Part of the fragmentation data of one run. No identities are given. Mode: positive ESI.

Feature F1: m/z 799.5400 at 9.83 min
81.0308|0.04
101.0977|0.03
117.0888|0.04
224.1716|0.04
390.2680|0.04
447.2943|0.03
467.8140|0.03
505.3119|0.04
526.3480|0.03
554.3814|0.03
560.3757|0.03
637.0986|0.03
648.4269|0.03
686.8098|0.06
687.1429|0.04
687.8027|0.04
713.5503|0.03
735.5024|0.03
736.1738|0.03
745.1630|0.09
750.5059|0.06
750.8553|0.04
795.5117|0.05
797.2297|0.13
797.5159|0.06
797.5613|0.13
797.9064|0.08
799.5422|1.00

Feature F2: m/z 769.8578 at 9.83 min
161.0138|0.04
207.1410|0.04
246.1860|0.04
263.1754|0.05
273.1819|0.04
344.9019|0.06
409.2610|0.06
438.3050|0.04
489.3302|0.04
515.3561|0.04
563.3870|0.04
707.1616|0.03
716.4846|0.06
716.8279|0.04
721.1578|0.05
737.5066|0.04
750.1851|0.07
750.5140|0.09
765.5174|0.04
765.8507|0.48
766.1912|0.33
766.5289|0.11
767.1635|0.04
767.5406|0.06
768.0329|0.08
768.2087|0.05
769.8575|1.00

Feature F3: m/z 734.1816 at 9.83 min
87.0421|0.16
99.0806|0.20
115.0723|0.21
117.0895|0.25
208.1331|0.11
215.1485|0.12
233.1688|0.20
344.2144|0.15
389.2570|0.15
447.2975|0.12
449.3036|0.14
505.3354|0.13
549.3553|0.11
563.3772|0.16
583.9001|0.11
598.4000|0.12
621.4235|0.13
686.7989|0.18
691.4734|0.11
730.1598|0.17
730.4877|0.33
730.8276|1.00
731.1615|0.67
731.4998|0.50
731.8342|0.24
734.1769|0.31

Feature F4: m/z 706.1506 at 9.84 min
108.0835|0.07
115.0743|0.11
117.0903|0.27
137.1054|0.09
157.1204|0.12
175.1309|0.14
215.1442|0.08
233.1735|0.09
235.1649|0.06
273.1866|0.07
389.2508|0.08
447.2934|0.07
506.3365|0.06
563.3794|0.07
679.4598|0.06
686.8040|0.15
687.1320|0.09
687.4725|0.06
687.8047|0.12
701.8152|0.14
702.1409|0.52
702.4807|0.90
702.8161|0.47
703.1517|0.19
703.4943|0.07
704.1512|0.08
704.4957|0.06
706.1474|1.00

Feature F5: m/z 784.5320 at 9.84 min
99.0804|0.03
137.1102|0.04
175.1301|0.03
302.2072|0.03
305.8806|0.05
306.2010|0.02
331.2098|0.03
417.2593|0.04
505.3122|0.03
604.8874|0.03
687.1387|0.03
687.4647|0.03
720.8140|0.03
730.4875|0.04
730.8278|0.03
735.4929|0.08
736.4886|0.03
765.1907|0.04
765.8501|0.02
769.8470|0.04
780.1955|0.05
780.5275|0.21
780.8653|0.12
781.1970|0.04
781.5454|0.06
782.5486|0.04
782.8779|0.11
784.5337|1.00

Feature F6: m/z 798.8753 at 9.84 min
175.1320|0.07
186.1240|0.03
233.1793|0.03
329.7517|0.02
438.2861|0.03
447.2624|0.03
640.4294|0.03
641.4282|0.03
687.4711|0.03
702.1475|0.03
721.1793|0.03
735.4747|0.03
740.1422|0.05
745.8359|0.03
750.1644|0.03
759.1797|0.03
794.1740|0.03
794.5329|0.10
794.8658|0.13
795.2165|0.07
795.5312|0.07
795.8669|0.03
796.8632|0.04
797.2141|0.08
798.8715|1.00

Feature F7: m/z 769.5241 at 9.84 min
117.0903|0.21
175.1314|0.08
186.1204|0.06
233.1714|0.10
431.2764|0.06
438.2814|0.06
459.2943|0.06
467.3095|0.07
521.3340|0.06
679.4624|0.07
687.1714|0.07
716.1536|0.06
716.4901|0.09
720.8262|0.09
750.1818|0.18
750.4960|0.12
765.0247|0.07
765.1730|0.14
765.5168|0.85
765.8539|0.54
766.1853|0.47
766.5189|0.20
767.1643|0.11
767.4737|0.07
767.5269|0.17
767.8671|0.14
769.5211|1.00

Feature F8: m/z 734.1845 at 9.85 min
99.0796|0.35
115.0765|0.27
117.0892|0.56
175.1347|0.45
186.1250|0.33
195.1483|0.18
306.2187|0.18
331.2214|0.29
505.3282|0.24
563.3973|0.24
627.4224|0.20
677.4477|0.22
709.4761|0.22
730.1494|0.36
730.4928|1.00
730.8259|0.79
731.1614|0.88
731.5029|0.60
731.8311|0.36
732.4956|0.21
732.5392|0.29
734.1863|0.58

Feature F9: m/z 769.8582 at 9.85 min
99.0786|0.05
115.0769|0.04
117.0899|0.04
118.0899|0.04
175.1315|0.11
280.1830|0.04
340.2319|0.03
373.2397|0.04
389.2524|0.04
528.4263|0.04
687.4697|0.04
720.1667|0.04
720.8278|0.05
749.5003|0.05
750.1746|0.05
750.5060|0.04
750.8355|0.04
765.5118|0.11
765.8527|0.27
766.0024|0.05
766.1877|0.27
766.5290|0.18
767.1750|0.05
767.8666|0.05
767.9951|0.05
768.0412|0.09
768.2068|0.06
769.8597|1.00

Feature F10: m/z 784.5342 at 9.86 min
87.0423|0.02
101.0982|0.04
117.0923|0.05
155.0713|0.02
175.1338|0.02
188.1403|0.02
332.2346|0.02
402.2488|0.02
431.2857|0.02
438.7866|0.02
651.4321|0.03
667.4355|0.02
721.1610|0.02
730.1663|0.02
730.8372|0.02
735.4960|0.02
736.4987|0.02
764.8362|0.02
765.5246|0.03
780.1993|0.04
780.5297|0.08
780.7959|0.02
780.8647|0.05
781.5539|0.02
782.0492|0.02
782.5561|0.06
782.8819|0.04
784.5298|1.00

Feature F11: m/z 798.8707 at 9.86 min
115.0754|0.03
117.0860|0.04
273.1970|0.03
279.1938|0.03
402.2548|0.03
445.2727|0.04
446.2878|0.05
525.3527|0.03
626.9337|0.04
632.4272|0.04
677.4458|0.07
687.1298|0.05
687.4728|0.04
740.1656|0.04
744.8220|0.03
779.8729|0.03
794.5438|0.03
794.8717|0.10
795.2001|0.08
795.5258|0.08
795.8674|0.04
796.0871|0.04
797.2194|0.17
798.8752|1.00

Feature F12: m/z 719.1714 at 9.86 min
99.0796|0.18
108.0839|0.16
117.0916|0.17
166.1267|0.14
175.1309|0.19
186.1260|0.14
233.1760|0.18
244.1590|0.10
340.2294|0.15
389.2634|0.12
447.2960|0.12
563.3713|0.09
621.4250|0.14
675.1908|0.10
687.4760|0.18
701.8087|0.12
713.5007|0.16
716.1520|0.78
716.4855|1.00
716.8199|0.66
716.9872|0.09
717.1523|0.42
717.4855|0.24
719.1811|0.19

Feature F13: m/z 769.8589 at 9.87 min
87.0430|0.02
117.0905|0.05
157.1197|0.03
158.1263|0.02
175.1336|0.03
215.1416|0.03
234.8327|0.02
563.3785|0.02
686.8006|0.02
710.8051|0.04
711.1401|0.02
716.1601|0.02
720.8138|0.05
735.8530|0.02
750.5071|0.08
750.8252|0.04
751.1696|0.03
765.5233|0.05
765.8570|0.18
766.1877|0.09
766.5292|0.07
766.8756|0.03
767.2255|0.03
767.5320|0.05
767.8670|0.07
768.0237|0.03
768.1968|0.07
769.8549|1.00

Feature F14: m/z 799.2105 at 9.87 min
81.0323|0.03
108.0830|0.02
117.0913|0.02
157.1234|0.03
175.1322|0.06
447.3210|0.03
505.3197|0.02
549.4471|0.02
555.8756|0.02
613.3990|0.02
619.3986|0.02
679.4558|0.02
686.8124|0.03
687.0960|0.02
721.1752|0.03
750.1876|0.04
750.5068|0.03
750.8499|0.02
765.1725|0.02
779.5435|0.02
783.8086|0.02
795.1900|0.02
795.5369|0.04
796.5527|0.02
797.0472|0.02
797.2324|0.02
797.5634|0.07
799.2081|1.00

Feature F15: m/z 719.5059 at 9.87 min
99.0801|0.18
101.0977|0.28
115.0735|0.17
117.0901|0.21
175.1330|0.44
186.1250|0.19
215.1428|0.16
233.1775|0.26
282.1906|0.24
387.2343|0.16
389.2543|0.16
447.2919|0.21
467.3103|0.28
496.3208|0.23
563.3914|0.15
621.4147|0.21
674.7024|0.16
679.4578|0.22
701.4797|0.23
702.1485|0.17
716.1549|0.95
716.4911|1.00
716.8206|0.57
717.1535|0.47
717.4813|0.17
719.5106|0.55

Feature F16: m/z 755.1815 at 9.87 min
115.0756|0.08
117.0905|0.11
175.1328|0.10
186.1141|0.07
277.1820|0.07
323.7072|0.06
363.9109|0.07
446.2825|0.06
453.9644|0.06
621.4126|0.06
647.4903|0.05
678.4743|0.05
687.1288|0.06
701.4717|0.13
701.8137|0.19
702.1575|0.06
706.1545|0.06
735.4880|0.08
735.8323|0.09
750.5041|0.08
750.8381|0.14
751.1756|0.93
751.5135|0.53
751.8500|0.25
752.5184|0.06
753.1843|0.08
753.5101|0.08
755.1810|1.00

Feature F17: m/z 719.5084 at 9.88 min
87.0432|0.23
99.0757|0.23
101.0951|0.25
115.0739|0.22
117.0897|0.43
175.1335|0.27
186.1215|0.22
215.1425|0.19
359.2366|0.20
387.2296|0.18
389.2519|0.27
447.2920|0.43
489.3168|0.22
503.3143|0.27
505.3369|0.24
563.3802|0.56
603.4030|0.27
665.4504|0.21
679.4682|0.27
680.4630|0.23
715.8172|0.24
716.1501|0.76
716.4872|1.00
716.8194|0.36
717.1539|0.34
717.5038|0.22
717.8141|0.19
719.5112|0.27

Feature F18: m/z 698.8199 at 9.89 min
81.0308|0.21
108.0888|0.17
117.0912|0.27
157.1246|0.15
175.1312|0.20
215.1486|0.15
244.1597|0.16
305.8769|0.14
343.8921|0.15
380.2435|0.16
389.2532|0.15
437.2777|0.21
445.2754|0.12
467.3112|0.23
496.3249|0.13
525.3500|0.13
545.3638|0.12
563.3749|0.16
619.4011|0.13
679.4543|0.15
695.4813|0.19
695.9584|0.15
696.1341|0.58
696.4710|1.00
696.7216|0.27
696.8014|0.70
697.1373|0.50
697.2089|0.24

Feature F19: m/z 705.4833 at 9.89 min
137.1037|0.04
157.1206|0.05
175.1323|0.10
186.1235|0.06
198.1217|0.04
215.1419|0.06
233.1755|0.06
273.1854|0.07
389.2657|0.04
409.2711|0.04
445.2681|0.04
447.2899|0.04
448.2960|0.06
503.3250|0.07
564.3845|0.05
621.4229|0.05
678.4496|0.04
679.4657|0.09
686.8146|0.05
687.1373|0.11
701.4836|0.20
701.8111|1.00
702.1445|0.95
702.4774|0.48
702.8171|0.16
703.1522|0.12
703.4760|0.05
703.7094|0.05

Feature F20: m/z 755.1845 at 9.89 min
87.0424|0.07
117.0872|0.08
175.1320|0.12
237.1574|0.06
267.1713|0.06
389.2514|0.06
526.3562|0.06
561.3608|0.06
621.4163|0.06
701.4750|0.07
701.8169|0.16
702.1412|0.08
735.5045|0.24
735.8409|0.09
736.1694|0.09
750.8393|0.10
751.1758|0.64
751.2989|0.07
751.5154|0.40
751.8529|0.40
752.5106|0.11
752.7193|0.06
752.8406|0.09
753.0036|0.07
753.1951|0.08
753.5050|0.07
753.5435|0.06
755.1808|1.00

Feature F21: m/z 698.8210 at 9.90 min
81.0284|0.15
87.0445|0.14
99.0779|0.15
117.0892|0.34
175.1348|0.17
233.1710|0.15
247.8277|0.26
248.1636|0.24
267.1730|0.24
325.2168|0.15
389.2489|0.18
408.2664|0.20
409.2633|0.31
437.2776|0.18
438.2950|0.18
438.7856|0.18
447.2918|0.22
466.3043|0.15
494.3229|0.16
496.3253|0.27
505.3343|0.14
553.3704|0.18
582.3809|0.21
696.1384|0.35
696.4680|1.00
696.7048|0.20
696.8054|0.36
697.1375|0.17

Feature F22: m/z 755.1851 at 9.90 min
97.0482|0.06
99.0797|0.10
117.0912|0.07
172.1142|0.05
175.1319|0.06
273.1925|0.06
291.2156|0.05
317.8861|0.06
349.2561|0.06
437.2821|0.06
526.8491|0.05
696.8116|0.05
701.4874|0.11
701.8190|0.09
702.1407|0.07
730.4781|0.05
735.4977|0.10
735.8286|0.12
737.5107|0.06
739.4919|0.06
751.1792|0.36
751.5103|0.43
751.8585|0.14
752.1946|0.09
752.5366|0.06
753.1932|0.10
753.5278|0.08
755.1760|1.00

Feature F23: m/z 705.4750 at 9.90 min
99.0791|0.05
101.0950|0.07
108.0840|0.09
117.0895|0.11
157.1205|0.11
166.1282|0.10
175.1317|0.08
186.1254|0.06
195.8036|0.07
233.1725|0.06
244.1664|0.06
380.2399|0.06
408.2546|0.06
447.2917|0.06
505.3388|0.06
563.3857|0.07
621.4261|0.12
663.6917|0.07
679.4550|0.07
687.1311|0.12
687.4677|0.07
701.4751|0.16
701.8102|0.94
702.1449|0.94
702.4836|0.40
702.8195|0.21
703.4903|0.09
705.4762|1.00

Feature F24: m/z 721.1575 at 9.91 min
99.0798|0.01
101.0931|0.01
108.0856|0.01
117.0901|0.03
157.1206|0.01
166.1292|0.01
175.1313|0.01
215.1434|0.01
233.1727|0.01
244.1645|0.01
247.8302|0.01
273.1858|0.01
331.2240|0.01
363.9152|0.01
409.2669|0.01
467.3102|0.01
489.3295|0.01
496.3284|0.01
563.3715|0.01
621.4172|0.01
713.8309|0.01
717.4905|0.01
717.8122|0.01
718.4731|0.01
719.1721|0.02
719.5032|0.04
721.1596|1.00

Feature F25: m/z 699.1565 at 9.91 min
115.0764|0.19
117.0911|0.22
175.1270|0.19
247.8277|0.42
267.1792|0.19
351.2289|0.23
389.2507|0.18
409.2646|0.19
429.2907|0.18
437.2821|0.26
438.2887|0.35
447.2932|0.41
467.3077|0.32
467.8046|0.23
496.3315|0.22
505.3286|0.19
506.3430|0.28
525.3469|0.49
525.8613|0.21
554.3691|0.19
679.4626|0.27
696.1372|1.00
696.4679|0.82
696.7236|0.26
696.8019|0.95
696.9571|0.26
697.1352|0.30
697.4720|0.50

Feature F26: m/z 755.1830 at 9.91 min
81.0308|0.04
115.0762|0.04
117.0919|0.06
175.1311|0.04
215.1421|0.03
331.2083|0.03
402.2577|0.03
497.3218|0.03
611.9113|0.03
696.1429|0.03
701.7994|0.04
706.1500|0.05
706.8139|0.03
711.2142|0.03
711.4734|0.04
721.1675|0.03
730.1726|0.04
735.8345|0.09
736.1713|0.10
737.5014|0.03
750.5093|0.05
751.1772|0.28
751.2568|0.03
751.5068|0.26
751.8449|0.12
752.1710|0.05
753.5285|0.05
755.1807|1.00

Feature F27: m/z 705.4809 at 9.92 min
99.0780|0.11
108.0849|0.12
117.0907|0.29
137.1046|0.08
157.1197|0.06
175.1345|0.18
206.1360|0.08
237.1570|0.07
389.2522|0.08
438.2902|0.06
447.2928|0.14
467.8158|0.06
491.3296|0.06
505.3318|0.08
679.4732|0.07
680.4487|0.06
686.8149|0.13
687.1281|0.10
687.4708|0.07
687.7990|0.08
701.4720|0.27
701.8126|0.78
702.1436|0.65
702.4839|0.35
702.8229|0.10
703.4828|0.11
703.8378|0.07
705.4769|1.00

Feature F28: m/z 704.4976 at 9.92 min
101.0926|0.05
115.0738|0.05
117.0913|0.06
157.1215|0.06
166.1253|0.05
186.1260|0.09
233.1710|0.05
247.8300|0.05
253.8430|0.04
302.2080|0.04
305.8711|0.05
325.2198|0.06
389.2520|0.05
445.2804|0.05
505.3390|0.06
506.3402|0.05
563.3819|0.04
621.4243|0.05
679.4715|0.06
686.8077|0.05
687.1313|0.07
687.4696|0.05
699.5012|0.05
701.4790|1.00
701.8119|1.00
702.1438|0.74
702.4789|0.43
702.8178|0.16

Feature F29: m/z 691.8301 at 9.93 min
99.0797|0.17
108.0861|0.23
115.0733|0.19
117.0940|0.17
157.1231|0.12
166.1270|0.16
186.1254|0.16
196.1385|0.12
215.1526|0.12
233.1725|0.23
244.8141|0.10
273.1806|0.15
279.1969|0.16
291.2174|0.14
447.3094|0.21
467.3087|0.15
505.3265|0.13
679.4637|0.12
687.8044|0.69
688.1387|1.00
688.4769|0.60
688.7957|0.11
688.8287|0.12
688.9587|0.16
689.2142|0.30
689.6995|0.15
689.9913|0.12
690.2081|0.16

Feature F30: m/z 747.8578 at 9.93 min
117.0891|0.28
175.1264|0.20
267.1732|0.24
273.2108|0.18
389.2422|0.18
408.2555|0.24
433.2754|0.22
447.2831|0.23
505.3425|0.22
511.3349|0.23
518.3441|0.29
540.3610|0.18
563.3823|0.20
621.4274|0.18
686.7866|0.18
687.7980|0.24
720.8137|0.19
721.1567|0.34
721.4911|0.54
721.8232|0.51
737.5031|0.28
744.2405|0.26
744.4850|0.28
744.8329|1.00
745.1577|0.66
745.4966|0.61
745.8331|0.84
746.1689|0.30

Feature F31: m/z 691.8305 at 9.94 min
99.0789|0.14
101.0951|0.15
108.0851|0.15
115.0748|0.23
117.0909|0.43
137.1055|0.25
166.1275|0.16
175.1324|0.33
186.1253|0.13
190.9024|0.13
195.1442|0.25
206.1382|0.12
215.1466|0.23
233.1807|0.27
234.8278|0.12
244.1632|0.17
273.1860|0.21
389.2590|0.10
563.3776|0.12
687.8041|0.60
688.1390|1.00
688.4724|0.45
688.8160|0.18
688.9680|0.13
689.0046|0.11
689.2030|0.26
689.4728|0.30
689.7012|0.13

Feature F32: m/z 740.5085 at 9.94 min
108.0841|0.09
117.0929|0.08
137.1105|0.09
157.1213|0.14
175.1329|0.08
215.1510|0.11
233.1751|0.09
273.1907|0.10
273.6943|0.10
467.3090|0.09
594.3851|0.08
652.4292|0.08
686.7969|0.24
687.1276|0.12
687.4667|0.21
687.8176|0.08
706.4855|0.08
720.8234|0.21
721.1589|0.30
721.4882|0.14
721.8257|0.12
736.1595|0.17
736.5059|1.00
736.8385|0.98
737.1729|0.31
737.4953|0.11
737.8977|0.08
740.5051|0.71

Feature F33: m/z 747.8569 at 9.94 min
99.0771|0.29
215.1441|0.21
233.1754|0.21
244.1756|0.13
247.8266|0.19
267.1783|0.12
288.1953|0.16
313.1910|0.18
335.2132|0.13
361.2185|0.14
409.7685|0.14
447.2899|0.14
466.2997|0.17
547.3671|0.16
553.8582|0.14
621.4291|0.17
627.9160|0.17
706.4719|0.15
721.1518|0.25
721.4962|0.28
743.9886|0.13
744.4861|0.16
744.8312|0.60
745.1632|1.00
745.5095|0.77
745.8360|0.28
746.0013|0.12
746.1732|0.20

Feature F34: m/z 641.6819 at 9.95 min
186.1192|0.08
192.1363|0.07
195.7996|0.07
215.0679|0.06
225.1481|0.08
291.2114|0.06
306.7767|0.08
378.7527|0.06
400.2872|0.07
428.2835|0.07
431.2585|0.06
432.2744|0.06
484.6513|0.08
494.3143|0.06
576.0340|0.09
621.4354|0.07
633.8974|0.08
638.0930|0.07
638.1777|0.19
638.4359|0.11
638.6768|0.17
639.1160|0.17
641.6824|1.00

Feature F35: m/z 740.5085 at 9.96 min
99.0805|0.15
117.0884|0.11
175.1331|0.16
437.2833|0.09
496.3386|0.15
505.3277|0.10
554.3597|0.08
563.3746|0.15
686.8078|0.17
687.1283|0.21
687.4742|0.13
687.8218|0.09
706.1512|0.09
706.5160|0.08
720.8223|0.25
721.1574|0.37
721.8271|0.10
736.1773|0.13
736.5052|1.00
736.8380|0.69
737.1790|0.24
737.5012|0.19
738.1790|0.16
738.5168|0.28
738.8340|0.17
740.5085|0.93

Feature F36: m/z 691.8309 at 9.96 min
87.0430|0.14
99.0802|0.33
108.0852|0.42
115.0740|0.25
117.0899|0.54
137.1058|0.32
175.1306|0.30
177.1192|0.16
195.1491|0.27
195.8045|0.17
215.1509|0.20
233.1732|0.23
243.1557|0.17
273.1797|0.15
389.2516|0.15
447.2979|0.14
505.3344|0.14
525.8464|0.14
563.3636|0.21
621.4144|0.18
687.8074|0.53
688.1415|1.00
688.4615|0.40
688.8095|0.16
688.9600|0.40
689.2109|0.45
689.4680|0.42
689.6966|0.16

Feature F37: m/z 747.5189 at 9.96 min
81.0300|0.21
99.0787|0.20
108.0871|0.14
117.0901|0.20
166.1295|0.13
235.1603|0.13
277.1820|0.14
286.8592|0.24
467.3026|0.13
482.3141|0.16
489.3257|0.18
489.8236|0.15
563.3913|0.13
583.8956|0.18
598.4124|0.14
687.1309|0.14
687.4874|0.17
688.1382|0.16
720.8214|0.19
721.1490|0.22
721.4841|0.27
721.8103|0.24
744.1611|0.21
744.4937|0.27
744.8340|1.00
745.1653|0.68
745.4955|0.92
745.8438|0.45

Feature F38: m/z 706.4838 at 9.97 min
99.0792|0.02
108.0855|0.01
115.0729|0.01
117.0899|0.02
157.1215|0.01
166.1286|0.01
175.1333|0.01
186.1236|0.01
215.1439|0.01
233.1757|0.01
247.8290|0.01
267.1764|0.02
286.8572|0.01
305.8719|0.01
325.2178|0.01
409.2704|0.01
438.2877|0.01
467.3104|0.01
503.3215|0.01
525.3480|0.01
525.8482|0.01
563.3792|0.01
621.4144|0.01
679.4576|0.01
703.5094|0.01
704.5004|0.04
704.8353|0.03
706.4838|1.00

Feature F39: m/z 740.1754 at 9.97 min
99.0767|0.05
115.0711|0.06
157.1237|0.07
166.1203|0.05
175.1338|0.07
179.1188|0.05
195.1486|0.05
215.1436|0.05
331.2112|0.06
488.8206|0.05
504.8436|0.06
679.4411|0.05
686.8047|0.12
687.1347|0.18
687.4764|0.05
706.1348|0.07
706.4803|0.11
720.8222|0.24
721.1604|0.12
721.5045|0.08
735.8272|0.08
736.1694|0.79
736.5014|1.00
736.8358|0.42
737.1796|0.12
737.5056|0.11
738.5045|0.13
740.1708|0.92

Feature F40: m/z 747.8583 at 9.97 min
117.0911|0.34
157.1241|0.21
175.1313|0.29
177.1182|0.20
215.1436|0.28
233.1711|0.19
244.1650|0.24
257.8325|0.28
305.8728|0.18
461.2935|0.20
482.3133|0.22
496.3217|0.31
512.3487|0.23
569.3814|0.26
619.4052|0.20
621.4233|0.21
706.1530|0.20
706.4806|0.21
721.1557|0.34
721.4922|0.47
721.8343|0.26
724.3100|0.18
744.1504|0.22
744.2451|0.25
744.8316|1.00
745.1665|0.82
745.4908|0.48
745.8419|0.28

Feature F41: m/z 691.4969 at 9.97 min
99.0790|0.14
108.0856|0.21
117.0888|0.29
137.1039|0.14
157.1009|0.11
175.1300|0.16
176.7867|0.11
186.1225|0.14
190.9034|0.10
195.8005|0.10
215.1516|0.25
233.1705|0.11
301.1997|0.13
302.2067|0.10
447.2976|0.12
505.3299|0.17
679.4630|0.10
687.1221|0.11
687.4766|0.37
687.8049|1.00
688.1343|0.53
688.4677|0.18
688.8130|0.17
688.9526|0.15
689.2109|0.33
689.4664|0.25
689.7266|0.12
689.9489|0.13

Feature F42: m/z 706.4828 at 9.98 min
81.0291|0.01
99.0793|0.01
108.0833|0.01
117.0912|0.02
137.1060|0.01
157.1213|0.01
175.1325|0.02
186.1220|0.01
235.1617|0.01
244.1648|0.01
247.8315|0.01
267.1788|0.01
305.8712|0.01
325.2200|0.01
331.2157|0.01
363.9106|0.01
409.2692|0.01
438.2811|0.01
447.2972|0.01
467.3150|0.01
505.3367|0.01
621.4188|0.01
679.4592|0.01
680.4716|0.01
698.8214|0.01
704.4920|0.04
704.8281|0.02
706.4825|1.00

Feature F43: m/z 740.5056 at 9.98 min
117.0890|0.08
175.1322|0.04
291.2175|0.04
301.1978|0.05
329.1935|0.05
360.2423|0.05
438.2848|0.05
605.4150|0.04
679.4509|0.04
684.0497|0.05
686.7991|0.07
687.1418|0.12
687.4741|0.05
720.8268|0.12
721.1605|0.15
721.4940|0.08
721.8299|0.07
735.4904|0.04
736.1631|0.07
736.5025|0.36
736.7309|0.05
736.8351|0.31
737.1713|0.07
737.5045|0.11
737.8450|0.04
738.4902|0.08
738.8553|0.08
740.5024|1.00

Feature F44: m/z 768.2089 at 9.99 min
101.0930|0.17
175.1313|0.16
233.1772|0.14
379.2404|0.13
447.3023|0.12
562.8739|0.12
621.4104|0.14
679.4661|0.12
706.4924|0.13
739.4977|0.12
764.1848|0.23
764.5181|0.46
764.8466|1.00
765.1841|0.67
765.5238|0.51
765.8667|0.15
766.1809|0.16
766.5288|0.12
768.2011|0.20

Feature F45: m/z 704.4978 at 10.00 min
81.0315|0.27
117.0902|0.40
175.1318|0.38
186.1221|0.25
233.1751|0.24
234.1754|0.34
267.1746|0.41
305.8720|0.48
364.2469|0.35
389.2537|0.55
438.7975|0.31
447.3008|0.31
467.3159|0.29
496.3329|0.34
524.3389|0.25
563.3767|0.39
621.4172|0.30
679.4493|0.30
699.1553|0.44
701.4755|0.94
701.8088|0.97
702.1432|0.71
702.4832|0.34
704.4964|1.00

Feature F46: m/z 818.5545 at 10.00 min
378.9199|0.06
467.3242|0.05
685.4490|0.04
705.8178|0.09
706.4835|0.06
710.5685|0.05
719.6624|0.04
740.8381|0.05
760.2011|0.05
764.8606|0.08
765.1776|0.05
769.5189|0.06
769.8581|0.06
770.1779|0.05
798.8912|0.09
800.2180|0.07
814.2240|0.09
814.5507|0.26
814.8812|0.09
815.0381|0.07
815.1051|0.06
815.5566|0.06
816.2572|0.05
816.5784|0.05
816.7667|0.04
816.8557|0.07
816.8918|0.07
818.5531|1.00

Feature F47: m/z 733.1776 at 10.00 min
81.0294|0.13
99.0805|0.20
186.1229|0.16
215.1494|0.23
247.1545|0.12
389.2534|0.12
409.7660|0.15
445.2777|0.17
489.8320|0.12
513.6597|0.12
561.3480|0.12
621.4229|0.19
679.4655|0.12
688.4528|0.13
691.4688|0.15
706.4832|0.34
706.8177|0.27
707.1432|0.14
707.4970|0.12
730.1556|0.54
730.4974|0.64
730.8297|1.00
730.9881|0.13
731.1593|0.37
731.3064|0.14
731.3700|0.14
731.4896|0.38

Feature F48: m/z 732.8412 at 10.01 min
99.0795|0.16
101.0933|0.16
117.0874|0.15
157.1239|0.18
186.1237|0.17
206.1364|0.16
215.1494|0.21
233.1741|0.22
247.8250|0.23
273.1838|0.22
281.8538|0.15
301.1996|0.15
383.2624|0.17
389.2475|0.15
402.7599|0.19
409.2595|0.15
447.2875|0.17
496.3393|0.20
518.3398|0.14
706.1561|0.17
706.4749|0.61
706.8152|0.42
707.1486|0.16
729.4962|0.22
730.1573|1.00
730.4910|0.75
730.8228|0.76
731.1605|0.52

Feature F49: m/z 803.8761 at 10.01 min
141.1078|0.04
322.6948|0.05
343.9520|0.05
366.2001|0.06
383.2610|0.05
402.2590|0.05
545.3652|0.07
605.3902|0.04
706.1580|0.06
735.8259|0.05
740.1613|0.05
745.8555|0.08
750.1698|0.06
750.5029|0.08
754.8232|0.07
784.1981|0.05
784.5314|0.07
799.2073|0.08
799.5551|0.22
799.8745|0.71
800.0601|0.09
800.2079|0.33
800.5155|0.08
800.5627|0.17
800.8700|0.11
801.8749|0.05
802.2318|0.05
803.8788|1.00

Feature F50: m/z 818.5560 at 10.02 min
175.1356|0.04
251.1818|0.04
266.1827|0.05
272.1844|0.04
576.9047|0.04
706.1510|0.07
720.8265|0.05
741.8737|0.03
759.1818|0.04
764.5219|0.06
764.8449|0.05
769.4927|0.03
769.5530|0.06
769.8512|0.09
799.2128|0.05
799.5359|0.04
813.8792|0.05
814.2097|0.18
814.5578|0.17
814.7928|0.04
814.8824|0.15
815.2474|0.04
815.4288|0.04
815.8646|0.10
816.5696|0.14
816.6408|0.04
816.9056|0.12
818.5530|1.00

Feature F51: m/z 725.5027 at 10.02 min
108.0854|0.04
117.0879|0.06
175.1348|0.07
233.1749|0.04
244.1677|0.04
271.1552|0.04
277.1819|0.04
380.2436|0.03
439.2079|0.04
495.2631|0.08
551.3239|0.10
607.3964|0.09
663.4484|0.09
664.4597|0.05
685.4348|1.00
686.4350|0.53
687.4443|0.17
706.1498|0.07
706.4846|0.12
706.8266|0.07
721.1581|0.06
721.4933|0.44
721.8275|0.92
722.1619|0.34
722.4879|0.28
723.0115|0.04
723.0607|0.04
723.5005|0.10
